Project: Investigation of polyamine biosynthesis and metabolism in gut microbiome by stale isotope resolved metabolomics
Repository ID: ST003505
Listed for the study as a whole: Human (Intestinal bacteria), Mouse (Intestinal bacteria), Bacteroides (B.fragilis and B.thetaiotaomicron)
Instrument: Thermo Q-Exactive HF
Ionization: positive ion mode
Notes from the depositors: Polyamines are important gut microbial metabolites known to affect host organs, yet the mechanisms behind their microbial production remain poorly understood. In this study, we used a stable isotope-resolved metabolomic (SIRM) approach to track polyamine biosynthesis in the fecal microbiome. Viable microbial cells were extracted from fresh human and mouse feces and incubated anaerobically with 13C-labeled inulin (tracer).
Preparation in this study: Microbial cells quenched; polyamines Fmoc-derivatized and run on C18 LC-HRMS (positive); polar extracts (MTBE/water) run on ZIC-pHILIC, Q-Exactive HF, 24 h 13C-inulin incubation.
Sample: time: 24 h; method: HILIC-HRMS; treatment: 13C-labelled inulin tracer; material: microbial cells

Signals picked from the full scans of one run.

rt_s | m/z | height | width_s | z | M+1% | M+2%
812 | 60.0452 | 5.5e5 | 2 | - | - | -
814 | 104.0709 | 7.6e5 | 3 | - | - | -
814 | 101.0601 | 4.8e5 | 4 | - | - | -
817 | 136.0215 | 1.6e6 | 9 | - | - | -
817 | 139.1116 | 7.8e5 | 84 | - | - | -
817 | 250.0378 | 3.3e5 | 13 | - | - | -
817 | 144.1382 | 1.9e5 | 23 | - | - | -
817 | 142.9480 | 1.8e5 | 28 | - | - | -
817 | 255.1579 | 1.6e5 | 22 | - | - | -
818 | 122.0813 | 4.4e5 | 15 | 1 | 8 | -
818 | 133.0859 | 1.5e6 | 2 | - | - | -
818 | 104.0709 | 1.1e6 | 6 | - | - | -
818 | 60.0452 | 8.7e5 | 9 | 1 | 4 | -
818 | 101.0601 | 7.0e5 | 6 | 1 | 6 | -
818 | 88.0762 | 5.6e5 | 6 | - | - | -
818 | 145.1222 | 3.9e5 | 15 | - | - | -
818 | 127.1118 | 2.6e5 | 70 | 1 | 10 | -
822 | 145.1221 | 2.8e5 | 2 | - | - | -
823 | 60.0452 | 5.8e5 | 3 | - | - | -
826 | 60.0452 | 4.9e5 | 2 | - | - | -
826 | 70.0658 | 1.3e5 | 4 | - | - | -
827 | 136.0215 | 1.4e6 | 7 | - | - | -
827 | 104.0709 | 8.4e5 | 5 | - | - | -
827 | 60.0452 | 6.4e5 | 1 | - | - | -
827 | 145.1222 | 3.5e5 | 5 | - | - | -
829 | 104.0709 | 9.1e5 | 4 | - | - | -
829 | 115.0867 | 4.1e5 | 4 | - | - | -
831 | 171.1490 | 1.7e6 | 126 | - | - | -
831 | 136.0215 | 1.6e6 | 4 | - | - | -
831 | 115.0867 | 6.4e5 | 10 | 1 | 7 | -
831 | 216.1340 | 1.5e5 | 28 | - | - | -
831 | 133.0859 | 1.5e6 | 15 | - | - | -
831 | 101.0601 | 6.5e5 | 11 | - | - | -
831 | 88.0762 | 4.9e5 | 12 | - | - | -
831 | 122.0812 | 3.9e5 | 3 | - | - | -
831 | 134.1004 | 3.3e5 | 20 | - | - | -
831 | 145.1222 | 3.3e5 | 5 | 1 | 11 | -
831 | 135.1015 | 2.2e5 | 111 | - | - | -
831 | 73.0655 | 2.0e6 | 3 | - | - | -
832 | 104.0709 | 7.6e5 | 3 | - | - | -
